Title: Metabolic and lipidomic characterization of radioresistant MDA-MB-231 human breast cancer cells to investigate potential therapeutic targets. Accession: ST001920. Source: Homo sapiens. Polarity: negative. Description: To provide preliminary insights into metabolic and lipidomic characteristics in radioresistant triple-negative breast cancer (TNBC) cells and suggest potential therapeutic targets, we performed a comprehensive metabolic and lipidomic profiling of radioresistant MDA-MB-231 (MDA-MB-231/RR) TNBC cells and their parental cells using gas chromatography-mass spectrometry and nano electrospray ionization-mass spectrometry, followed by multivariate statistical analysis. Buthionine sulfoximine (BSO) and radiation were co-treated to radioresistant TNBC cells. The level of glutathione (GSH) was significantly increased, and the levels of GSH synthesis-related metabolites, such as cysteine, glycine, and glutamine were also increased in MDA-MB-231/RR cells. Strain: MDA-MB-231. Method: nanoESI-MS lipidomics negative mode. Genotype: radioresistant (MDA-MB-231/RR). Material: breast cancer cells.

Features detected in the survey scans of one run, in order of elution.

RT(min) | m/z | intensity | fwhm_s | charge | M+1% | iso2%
1.47 | 832.9 | 4.2e3 | 2 | - | - | -
1.47 | 835.5 | 4.0e3 | 4 | - | - | -
1.47 | 549.3 | 3.6e3 | 2 | - | - | -
1.47 | 549.8 | 3.2e3 | 2 | - | - | -
1.47 | 1082.8 | 3.0e3 | 4 | - | - | -
1.47 | 595.1 | 7.4e3 | 6 | - | - | -
1.47 | 537.9 | 5.3e3 | 3 | - | - | -
1.47 | 617.2 | 4.2e3 | 2 | - | - | -
1.47 | 747.6 | 4.1e3 | 4 | - | - | -
1.47 | 631.6 | 4.1e3 | 4 | - | - | -
1.47 | 1087.8 | 3.4e3 | 9 | - | - | -
1.47 | 1040.8 | 3.2e3 | 4 | 1 | 87 | -
1.47 | 749.6 | 2.9e3 | 3 | - | - | -
1.47 | 805.8 | 7.4e3 | 4 | - | - | -
1.47 | 885.7 | 5.4e3 | 3 | - | - | -
1.47 | 1067.9 | 4.7e3 | 4 | - | - | -
1.47 | 718.6 | 4.7e3 | 2 | - | - | -
1.47 | 596.9 | 4.4e3 | 4 | - | - | -
1.47 | 549.1 | 4.0e3 | 2 | - | - | -
1.47 | 605.8 | 3.9e3 | 3 | - | - | -
1.47 | 1085.2 | 3.5e3 | 6 | - | - | -
1.47 | 1112.9 | 3.4e3 | 1 | - | - | -
1.47 | 507.4 | 3.3e3 | 6 | - | - | -
1.47 | 551.6 | 3.2e3 | 4 | - | - | -
1.48 | 578.1 | 6.8e3 | 9 | - | - | -
1.48 | 590.1 | 5.8e3 | 7 | - | - | -
1.48 | 606.1 | 5.7e3 | 11 | - | - | -
1.48 | 818.4 | 4.6e3 | 3 | - | - | -
1.48 | 789.9 | 4.5e3 | 4 | 1 | 43 | -
1.48 | 836.4 | 4.5e3 | 3 | 1 | 37 | -
1.48 | 1064.5 | 4.4e3 | 1 | - | - | -
1.48 | 599.6 | 3.7e3 | 5 | - | - | -
1.48 | 641.2 | 3.7e3 | 3 | - | - | -
1.48 | 887.7 | 3.2e3 | 5 | - | - | -
1.48 | 782.1 | 3.1e3 | 4 | - | - | -
1.48 | 533.2 | 3.1e3 | 6 | - | - | -
1.48 | 593.7 | 7.4e3 | 1 | - | - | -
1.48 | 509.5 | 4.3e3 | 3 | - | - | -
1.49 | 757.6 | 5.1e3 | 1 | - | - | -
1.49 | 633.3 | 4.1e3 | 1 | - | - | -
1.49 | 615.7 | 6.4e3 | 4 | - | - | -
1.49 | 666.2 | 6.1e3 | 2 | - | - | -
1.49 | 648.2 | 3.9e3 | 1 | 1 | 54 | -
1.49 | 1040.4 | 3.7e3 | 7 | - | - | -
1.49 | 1037.9 | 3.6e3 | 6 | - | - | -
1.49 | 783.2 | 3.1e3 | 1 | - | - | -
1.49 | 1097.4 | 3.0e3 | 2 | - | - | -
1.50 | 789.5 | 6.8e3 | 5 | - | - | -
1.50 | 667.2 | 3.7e3 | 5 | 1 | 50 | -
1.50 | 588.1 | 6.3e3 | 3 | - | - | -
1.50 | 790.5 | 5.6e3 | 2 | - | - | -
1.50 | 666.1 | 5.1e3 | 2 | - | - | -
1.50 | 591.1 | 4.4e3 | 5 | - | - | -
1.50 | 818.2 | 4.2e3 | 1 | 1 | 83 | -
1.50 | 597.9 | 3.7e3 | 5 | - | - | -
1.50 | 759.1 | 6.8e3 | 3 | - | - | -
1.50 | 604.8 | 4.0e3 | 2 | - | - | -
1.50 | 832.8 | 3.6e3 | 1 | - | - | -
1.50 | 507.1 | 3.4e3 | 12 | - | - | -
1.50 | 539.5 | 3.3e3 | 1 | - | - | -
1.50 | 1060.9 | 3.1e3 | 3 | - | - | -
1.50 | 558.6 | 7.6e3 | 3 | - | - | -
1.50 | 612.2 | 7.4e3 | 4 | - | - | -
1.50 | 613.0 | 5.9e3 | 4 | - | - | -
1.50 | 538.8 | 4.8e3 | 1 | - | - | -
1.50 | 511.1 | 4.8e3 | 8 | - | - | -
1.50 | 630.1 | 3.8e3 | 3 | - | - | -
1.51 | 404.2 | 3.2e3 | 4 | - | - | -
1.52 | 561.9 | 8.2e3 | 2 | - | - | -
1.52 | 566.5 | 7.1e3 | 2 | - | - | -
1.52 | 616.3 | 6.2e3 | 2 | - | - | -
1.52 | 805.3 | 5.6e3 | 3 | - | - | -
1.52 | 614.0 | 5.4e3 | 11 | - | - | -
1.52 | 762.0 | 4.4e3 | 6 | - | - | -
1.52 | 550.4 | 4.0e3 | 2 | - | - | -
1.52 | 568.2 | 7.3e3 | 5 | 1 | 43 | -
1.52 | 567.2 | 6.2e3 | 6 | - | - | -
1.52 | 593.1 | 4.2e3 | 1 | - | - | -
1.52 | 626.1 | 3.5e3 | 7 | - | - | -
1.52 | 576.3 | 3.3e3 | 1 | - | - | -
1.52 | 836.0 | 3.1e3 | 3 | - | - | -
1.52 | 511.2 | 6.0e3 | 3 | - | - | -
1.52 | 556.1 | 3.1e3 | 3 | - | - | -
1.52 | 637.3 | 3.0e3 | 6 | - | - | -
1.52 | 621.8 | 3.0e3 | 3 | - | - | -
1.52 | 783.9 | 7.9e3 | 7 | - | - | -
1.52 | 805.3 | 5.9e3 | 2 | - | - | -
1.52 | 580.2 | 5.6e3 | 6 | - | - | -
1.52 | 552.2 | 4.6e3 | 8 | - | - | -
1.52 | 1063.3 | 3.8e3 | 6 | - | - | -
1.52 | 633.9 | 3.7e3 | 4 | - | - | -
1.52 | 1086.6 | 3.3e3 | 3 | - | - | -
1.52 | 818.2 | 3.3e3 | 3 | - | - | -
1.52 | 599.7 | 3.2e3 | 2 | - | - | -
1.52 | 628.2 | 3.0e3 | 6 | - | - | -
1.53 | 578.2 | 7.5e3 | 2 | 1 | 51 | -
1.53 | 595.1 | 6.5e3 | 8 | - | - | -
1.53 | 550.2 | 5.8e3 | 8 | - | - | -
1.53 | 762.2 | 5.2e3 | 4 | - | - | -
1.53 | 589.0 | 5.0e3 | 6 | - | - | -
1.53 | 718.6 | 4.0e3 | 5 | - | - | -
1.53 | 1036.8 | 3.8e3 | 2 | - | - | -
1.53 | 831.0 | 3.7e3 | 1 | - | - | -
1.53 | 757.2 | 3.5e3 | 4 | - | - | -
1.53 | 1036.9 | 3.1e3 | 5 | - | - | -
1.53 | 534.2 | 4.1e3 | 1 | - | - | -
1.53 | 886.7 | 4.0e3 | 1 | - | - | -
1.53 | 658.5 | 3.2e3 | 8 | - | - | -
1.53 | 511.4 | 3.7e3 | 3 | - | - | -
1.53 | 549.7 | 3.6e3 | 4 | - | - | -
1.53 | 667.1 | 4.1e3 | 6 | - | - | -
1.53 | 552.4 | 3.5e3 | 4 | - | - | -
1.53 | 634.9 | 3.4e3 | 6 | - | - | -
1.53 | 774.6 | 3.1e3 | 1 | - | - | -
1.53 | 568.7 | 3.1e3 | 3 | - | - | -
1.54 | 568.2 | 6.7e3 | 4 | - | - | -
1.54 | 538.3 | 6.5e3 | 3 | - | - | -
1.54 | 583.6 | 5.4e3 | 1 | - | - | -
1.54 | 540.2 | 4.5e3 | 5 | - | - | -
1.54 | 604.9 | 4.3e3 | 8 | - | - | -
1.54 | 624.1 | 4.0e3 | 11 | - | - | -
1.54 | 575.8 | 3.8e3 | 1 | - | - | -
1.54 | 592.6 | 3.1e3 | 2 | - | - | -
1.54 | 560.6 | 7.5e3 | 2 | - | - | -
1.54 | 508.9 | 7.0e3 | 5 | 1 | 46 | -
1.54 | 600.1 | 6.2e3 | 5 | - | - | -
1.54 | 666.2 | 5.8e3 | 2 | - | - | -
1.54 | 632.9 | 5.3e3 | 5 | - | - | -
1.54 | 538.6 | 5.2e3 | 3 | - | - | -
1.54 | 1038.0 | 4.3e3 | 6 | - | - | -
1.54 | 591.1 | 4.0e3 | 7 | - | - | -
1.54 | 1087.4 | 4.0e3 | 4 | - | - | -
1.54 | 577.2 | 3.6e3 | 8 | - | - | -
1.54 | 635.9 | 3.6e3 | 10 | - | - | -
1.54 | 762.6 | 3.4e3 | 2 | - | - | -
1.54 | 776.5 | 3.1e3 | 1 | 1 | 60 | -
1.54 | 1084.9 | 3.4e3 | 5 | - | - | -
1.54 | 644.1 | 3.3e3 | 9 | - | - | -
1.54 | 887.5 | 3.7e3 | 5 | - | - | -
1.55 | 557.3 | 5.7e3 | 2 | - | - | -
1.55 | 1084.6 | 3.5e3 | 0 | 1 | 93 | -
1.55 | 508.6 | 3.4e3 | 3 | - | - | -
1.55 | 639.2 | 3.4e3 | 6 | - | - | -
1.55 | 507.2 | 3.0e3 | 5 | - | - | -
1.55 | 558.5 | 7.9e3 | 3 | - | - | -
1.55 | 615.8 | 7.6e3 | 1 | - | - | -
1.55 | 539.3 | 7.0e3 | 3 | - | - | -
1.55 | 631.0 | 6.7e3 | 8 | - | - | -
1.55 | 666.2 | 6.5e3 | 3 | - | - | -
1.55 | 590.2 | 6.0e3 | 6 | - | - | -
1.55 | 593.4 | 5.3e3 | 4 | - | - | -
1.55 | 834.7 | 5.1e3 | 1 | - | - | -
1.55 | 616.9 | 5.0e3 | 11 | - | - | -
1.55 | 1062.8 | 4.1e3 | 5 | - | - | -
1.55 | 641.7 | 3.7e3 | 6 | - | - | -
1.55 | 539.9 | 3.7e3 | 2 | - | - | -
1.55 | 1042.2 | 3.1e3 | 3 | - | - | -
1.55 | 1089.9 | 3.0e3 | 2 | - | - | -
1.55 | 831.9 | 7.7e3 | 3 | - | - | -
1.55 | 561.7 | 7.6e3 | 1 | - | - | -
1.55 | 833.3 | 6.5e3 | 3 | - | - | -
1.55 | 805.9 | 6.2e3 | 5 | - | - | -
1.55 | 580.1 | 5.2e3 | 11 | - | - | -
1.55 | 747.4 | 5.1e3 | 8 | - | - | -
1.55 | 598.3 | 4.8e3 | 1 | - | - | -
1.55 | 1064.6 | 4.5e3 | 10 | - | - | -
1.55 | 783.1 | 4.1e3 | 3 | - | - | -
1.55 | 1060.4 | 3.3e3 | 6 | 1 | 86 | -
1.55 | 512.0 | 3.0e3 | 4 | - | - | -
1.55 | 567.1 | 7.0e3 | 3 | - | - | -
1.55 | 617.1 | 5.7e3 | 8 | - | - | -
1.55 | 614.5 | 4.9e3 | 1 | - | - | -
1.55 | 1070.3 | 4.7e3 | 3 | - | - | -
1.55 | 631.3 | 4.5e3 | 1 | - | - | -
1.55 | 1086.8 | 3.9e3 | 4 | - | - | -
1.55 | 1088.6 | 3.5e3 | 6 | 1 | 86 | -
1.55 | 1087.2 | 3.3e3 | 2 | - | - | -
1.56 | 596.2 | 7.9e3 | 9 | - | - | -
1.56 | 806.2 | 7.1e3 | 2 | - | - | -
1.56 | 632.3 | 5.9e3 | 13 | - | - | -
1.56 | 581.9 | 5.7e3 | 2 | - | - | -
1.56 | 581.2 | 5.2e3 | 2 | - | - | -
1.56 | 818.4 | 5.0e3 | 4 | 1 | 75 | -
1.56 | 1040.0 | 4.5e3 | 4 | - | - | -
1.56 | 1062.3 | 4.3e3 | 3 | - | - | -
1.56 | 1039.7 | 4.3e3 | 3 | - | - | -
1.56 | 605.1 | 4.2e3 | 3 | - | - | -
1.56 | 863.6 | 4.0e3 | 8 | 1 | 53 | -
1.56 | 636.8 | 3.5e3 | 3 | 1 | 60 | -
1.56 | 1082.8 | 3.3e3 | 10 | - | - | -
1.56 | 844.5 | 3.2e3 | 4 | - | - | -
1.56 | 774.4 | 3.2e3 | 5 | - | - | -
1.56 | 635.3 | 3.2e3 | 2 | - | - | -
1.56 | 404.2 | 3.1e3 | 7 | - | - | -
1.56 | 836.5 | 5.2e3 | 3 | - | - | -
1.56 | 886.5 | 5.1e3 | 5 | - | - | -
1.56 | 748.6 | 4.0e3 | 8 | - | - | -
1.56 | 642.1 | 3.5e3 | 5 | - | - | -
1.56 | 1110.0 | 2.9e3 | 3 | - | - | -
1.56 | 534.6 | 7.1e3 | 2 | - | - | -
1.56 | 783.3 | 6.4e3 | 3 | - | - | -
1.56 | 590.1 | 6.0e3 | 4 | - | - | -
1.56 | 576.3 | 4.8e3 | 2 | - | - | -
1.56 | 748.4 | 4.4e3 | 4 | - | - | -
1.56 | 811.9 | 4.1e3 | 4 | - | - | -
1.56 | 790.7 | 3.8e3 | 3 | - | - | -
1.56 | 638.3 | 3.6e3 | 2 | - | - | -
1.56 | 838.4 | 3.0e3 | 5 | - | - | -
1.56 | 837.0 | 2.9e3 | 3 | - | - | -
1.56 | 818.4 | 4.9e3 | 5 | 1 | 76 | -
1.56 | 556.4 | 4.5e3 | 5 | - | - | -
1.56 | 534.0 | 4.1e3 | 3 | - | - | -
1.56 | 579.1 | 4.0e3 | 5 | - | - | -
1.56 | 1088.1 | 3.7e3 | 1 | - | - | -
1.56 | 1085.5 | 3.4e3 | 3 | - | - | -
1.56 | 1058.9 | 3.1e3 | 5 | - | - | -
1.56 | 806.4 | 7.3e3 | 3 | - | - | -
1.56 | 592.0 | 5.2e3 | 1 | - | - | -
1.56 | 576.0 | 4.9e3 | 7 | - | - | -
1.56 | 640.0 | 4.6e3 | 9 | - | - | -
1.56 | 1114.3 | 3.6e3 | 2 | - | - | -
1.56 | 589.4 | 3.3e3 | 1 | - | - | -
1.56 | 1092.1 | 3.1e3 | 2 | - | - | -
1.57 | 831.7 | 6.9e3 | 3 | - | - | -
1.57 | 783.7 | 6.7e3 | 3 | - | - | -
1.57 | 580.3 | 6.4e3 | 3 | - | - | -
1.57 | 1088.3 | 4.4e3 | 3 | - | - | -
1.57 | 597.2 | 3.6e3 | 7 | - | - | -
1.57 | 656.2 | 3.2e3 | 8 | - | - | -
1.57 | 575.7 | 3.2e3 | 1 | - | - | -
1.57 | 1052.5 | 3.1e3 | 4 | - | - | -
1.57 | 624.0 | 3.0e3 | 4 | - | - | -
1.57 | 614.3 | 6.3e3 | 4 | - | - | -
1.57 | 782.1 | 3.3e3 | 3 | - | - | -
1.57 | 635.7 | 3.3e3 | 7 | - | - | -
1.57 | 605.3 | 3.0e3 | 1 | - | - | -
1.57 | 774.1 | 2.9e3 | 2 | - | - | -
1.57 | 597.2 | 4.9e3 | 7 | - | - | -
1.57 | 1039.3 | 4.5e3 | 3 | 1 | 104 | -
1.57 | 615.0 | 4.4e3 | 4 | - | - | -
1.57 | 532.9 | 3.4e3 | 5 | - | - | -
1.57 | 1084.6 | 3.2e3 | 3 | - | - | -
1.57 | 829.6 | 3.0e3 | 3 | - | - | -
1.57 | 1084.1 | 3.0e3 | 2 | - | - | -
1.57 | 747.6 | 5.4e3 | 11 | - | - | -
1.57 | 718.6 | 4.0e3 | 5 | - | - | -
1.57 | 1085.2 | 3.3e3 | 2 | - | - | -
1.57 | 1061.2 | 3.2e3 | 7 | - | - | -
1.57 | 641.4 | 3.2e3 | 3 | - | - | -
1.57 | 1042.8 | 3.1e3 | 2 | - | - | -
1.57 | 654.3 | 3.1e3 | 11 | - | - | -
1.58 | 1065.9 | 7.0e3 | 4 | - | - | -
1.58 | 885.6 | 6.9e3 | 3 | - | - | -
1.58 | 557.0 | 6.4e3 | 4 | - | - | -
1.58 | 632.2 | 5.7e3 | 11 | - | - | -
1.58 | 805.1 | 4.8e3 | 2 | - | - | -
1.58 | 551.1 | 4.3e3 | 7 | - | - | -
1.58 | 830.8 | 4.3e3 | 4 | - | - | -
1.58 | 1097.0 | 3.1e3 | 2 | - | - | -
1.58 | 1110.1 | 3.0e3 | 1 | - | - | -
1.58 | 578.1 | 7.3e3 | 7 | - | - | -
1.58 | 805.6 | 6.2e3 | 7 | - | - | -
1.58 | 566.8 | 6.0e3 | 4 | - | - | -
1.58 | 613.4 | 5.6e3 | 1 | - | - | -
1.58 | 549.2 | 4.5e3 | 5 | - | - | -
1.58 | 569.2 | 4.4e3 | 4 | - | - | -
1.58 | 639.9 | 4.0e3 | 2 | - | - | -
1.58 | 834.9 | 4.0e3 | 2 | - | - | -
1.58 | 1064.7 | 5.5e3 | 3 | - | - | -
1.58 | 593.4 | 5.2e3 | 5 | - | - | -
1.58 | 835.5 | 4.8e3 | 6 | - | - | -
1.58 | 1060.8 | 3.4e3 | 4 | - | - | -
1.58 | 789.4 | 8.0e3 | 4 | - | - | -
1.58 | 666.2 | 7.8e3 | 2 | 1 | 57 | -
1.58 | 539.1 | 7.5e3 | 7 | - | - | -
1.58 | 1067.5 | 7.1e3 | 2 | 1 | 72 | -
1.58 | 630.2 | 5.3e3 | 4 | - | - | -
1.58 | 1062.4 | 5.0e3 | 3 | 1 | 87 | -
1.58 | 598.0 | 4.4e3 | 7 | - | - | -
1.58 | 1040.6 | 4.0e3 | 4 | - | - | -
1.58 | 590.6 | 3.6e3 | 4 | - | - | -
1.58 | 771.7 | 3.5e3 | 5 | - | - | -
1.58 | 623.9 | 3.3e3 | 2 | - | - | -
1.58 | 636.9 | 3.2e3 | 4 | - | - | -
1.58 | 1071.6 | 3.1e3 | 1 | - | - | -
1.58 | 615.6 | 7.9e3 | 4 | - | - | -
1.58 | 831.6 | 6.3e3 | 11 | - | - | -
1.58 | 1068.1 | 6.0e3 | 4 | - | - | -
1.58 | 589.2 | 5.8e3 | 4 | - | - | -
1.58 | 718.6 | 4.3e3 | 5 | - | - | -
1.58 | 648.2 | 3.4e3 | 3 | - | - | -
1.58 | 1111.8 | 3.2e3 | 10 | - | - | -
1.58 | 1083.2 | 2.9e3 | 7 | - | - | -
1.59 | 805.6 | 7.2e3 | 3 | - | - | -
1.59 | 1065.6 | 6.7e3 | 3 | - | - | -
1.59 | 834.1 | 6.3e3 | 3 | - | - | -
1.59 | 833.9 | 6.0e3 | 4 | - | - | -
1.59 | 1067.3 | 5.9e3 | 3 | 1 | 82 | -
1.59 | 589.7 | 4.3e3 | 1 | - | - | -
1.59 | 1042.7 | 4.2e3 | 1 | - | - | -
1.59 | 1086.4 | 4.0e3 | 4 | - | - | -
1.59 | 819.5 | 3.6e3 | 2 | - | - | -
1.59 | 624.0 | 3.3e3 | 11 | - | - | -
1.59 | 609.6 | 7.4e3 | 12 | - | - | -
1.59 | 539.1 | 6.8e3 | 3 | - | - | -
1.59 | 810.4 | 5.4e3 | 4 | 1 | 77 | -
1.59 | 618.1 | 5.2e3 | 2 | 1 | 54 | -
1.59 | 762.3 | 4.6e3 | 3 | - | - | -
1.59 | 1085.7 | 4.4e3 | 4 | - | - | -
1.59 | 658.3 | 3.4e3 | 4 | - | - | -
1.59 | 1071.1 | 3.2e3 | 4 | - | - | -
1.59 | 1057.6 | 3.1e3 | 1 | 1 | 78 | -
1.59 | 625.4 | 3.1e3 | 1 | - | - | -
1.59 | 596.3 | 7.4e3 | 8 | - | - | -
1.59 | 582.0 | 6.3e3 | 2 | - | - | -
1.59 | 631.1 | 5.7e3 | 2 | - | - | -
1.59 | 551.2 | 5.4e3 | 6 | - | - | -
1.59 | 1037.7 | 4.5e3 | 3 | 1 | 101 | -
1.59 | 642.3 | 4.1e3 | 3 | 1 | 65 | -
1.59 | 832.7 | 7.1e3 | 3 | - | - | -
1.59 | 1066.7 | 7.0e3 | 4 | - | - | -
1.59 | 833.6 | 6.9e3 | 3 | - | - | -
1.59 | 633.0 | 6.7e3 | 3 | - | - | -
1.59 | 588.5 | 6.7e3 | 2 | - | - | -
1.59 | 614.0 | 6.4e3 | 4 | - | - | -
1.59 | 1086.1 | 6.3e3 | 1 | 1 | 80 | -
1.59 | 790.3 | 5.2e3 | 7 | - | - | -
1.59 | 1063.5 | 4.9e3 | 4 | - | - | -
1.59 | 598.3 | 4.8e3 | 5 | - | - | -
1.59 | 581.1 | 4.4e3 | 3 | - | - | -
1.59 | 600.8 | 4.3e3 | 3 | - | - | -
1.59 | 599.2 | 3.9e3 | 6 | - | - | -
1.59 | 629.4 | 3.4e3 | 2 | - | - | -
1.59 | 642.7 | 3.1e3 | 4 | - | - | -
1.59 | 512.2 | 3.0e3 | 6 | - | - | -
1.59 | 806.0 | 8.0e3 | 4 | - | - | -
1.59 | 568.2 | 7.0e3 | 3 | - | - | -
1.59 | 612.8 | 6.7e3 | 5 | - | - | -
1.59 | 1066.3 | 6.4e3 | 3 | - | - | -
1.59 | 550.2 | 6.0e3 | 6 | - | - | -
1.59 | 1039.1 | 5.4e3 | 4 | - | - | -
1.59 | 1065.2 | 5.3e3 | 3 | - | - | -
1.59 | 578.6 | 5.0e3 | 1 | - | - | -
1.59 | 615.1 | 4.6e3 | 4 | - | - | -
1.59 | 576.6 | 4.2e3 | 4 | - | - | -
1.59 | 641.0 | 3.8e3 | 5 | - | - | -
1.59 | 1061.8 | 3.8e3 | 6 | - | - | -
1.59 | 533.2 | 3.7e3 | 11 | - | - | -
1.59 | 579.0 | 3.6e3 | 1 | - | - | -
1.59 | 1070.8 | 3.5e3 | 3 | - | - | -
1.59 | 1041.7 | 3.5e3 | 8 | - | - | -
1.59 | 556.1 | 3.4e3 | 2 | - | - | -
1.59 | 1090.5 | 3.2e3 | 4 | - | - | -
1.59 | 818.9 | 3.0e3 | 1 | - | - | -
1.60 | 592.2 | 6.8e3 | 6 | - | - | -
1.60 | 1066.2 | 6.6e3 | 7 | 1 | 98 | -
1.60 | 626.3 | 5.1e3 | 5 | - | - | -
1.60 | 601.2 | 4.3e3 | 4 | - | - | -
1.60 | 640.0 | 4.2e3 | 7 | - | - | -
1.60 | 1038.2 | 4.1e3 | 12 | - | - | -
1.60 | 1041.9 | 3.9e3 | 4 | - | - | -
1.60 | 623.1 | 3.8e3 | 1 | - | - | -
1.60 | 553.2 | 3.1e3 | 4 | - | - | -
1.60 | 512.4 | 3.4e3 | 1 | - | - | -
1.60 | 718.7 | 4.7e3 | 3 | - | - | -
1.60 | 748.7 | 4.2e3 | 1 | - | - | -
1.60 | 746.5 | 3.3e3 | 2 | - | - | -
1.61 | 592.4 | 5.0e3 | 1 | - | - | -
1.61 | 616.7 | 4.5e3 | 5 | - | - | -
1.61 | 1070.0 | 3.7e3 | 4 | - | - | -
1.61 | 654.6 | 3.5e3 | 7 | - | - | -
1.61 | 863.7 | 3.5e3 | 6 | - | - | -
1.61 | 654.4 | 3.1e3 | 5 | - | - | -
1.61 | 883.6 | 3.0e3 | 4 | - | - | -
1.61 | 558.5 | 8.0e3 | 1 | - | - | -
1.61 | 831.8 | 7.2e3 | 3 | - | - | -
1.61 | 783.6 | 6.0e3 | 1 | - | - | -
1.61 | 552.2 | 4.6e3 | 5 | - | - | -
1.61 | 836.4 | 3.9e3 | 2 | - | - | -
1.61 | 604.7 | 3.3e3 | 3 | - | - | -
1.61 | 887.8 | 3.3e3 | 4 | 1 | 58 | -
1.61 | 1036.6 | 3.3e3 | 5 | - | - | -
1.61 | 1059.6 | 3.2e3 | 4 | - | - | -
1.61 | 773.7 | 3.2e3 | 6 | - | - | -
1.61 | 832.4 | 7.2e3 | 1 | 1 | 81 | -
1.61 | 1066.7 | 6.8e3 | 1 | - | - | -
1.61 | 762.1 | 6.1e3 | 1 | 1 | 39 | -
1.61 | 550.3 | 5.2e3 | 3 | - | - | -
1.61 | 1062.3 | 3.9e3 | 6 | - | - | -
1.61 | 598.5 | 3.8e3 | 1 | - | - | -
1.61 | 1085.4 | 3.7e3 | 1 | - | - | -
1.61 | 591.4 | 3.6e3 | 1 | - | - | -
1.61 | 533.0 | 3.6e3 | 12 | - | - | -
1.61 | 510.1 | 3.3e3 | 2 | - | - | -
1.61 | 1110.6 | 3.2e3 | 4 | - | - | -
1.61 | 782.8 | 3.1e3 | 5 | - | - | -
1.62 | 612.8 | 7.8e3 | 6 | - | - | -
1.62 | 560.5 | 6.1e3 | 7 | - | - | -
1.62 | 805.2 | 5.9e3 | 5 | - | - | -
1.62 | 633.1 | 5.7e3 | 4 | - | - | -
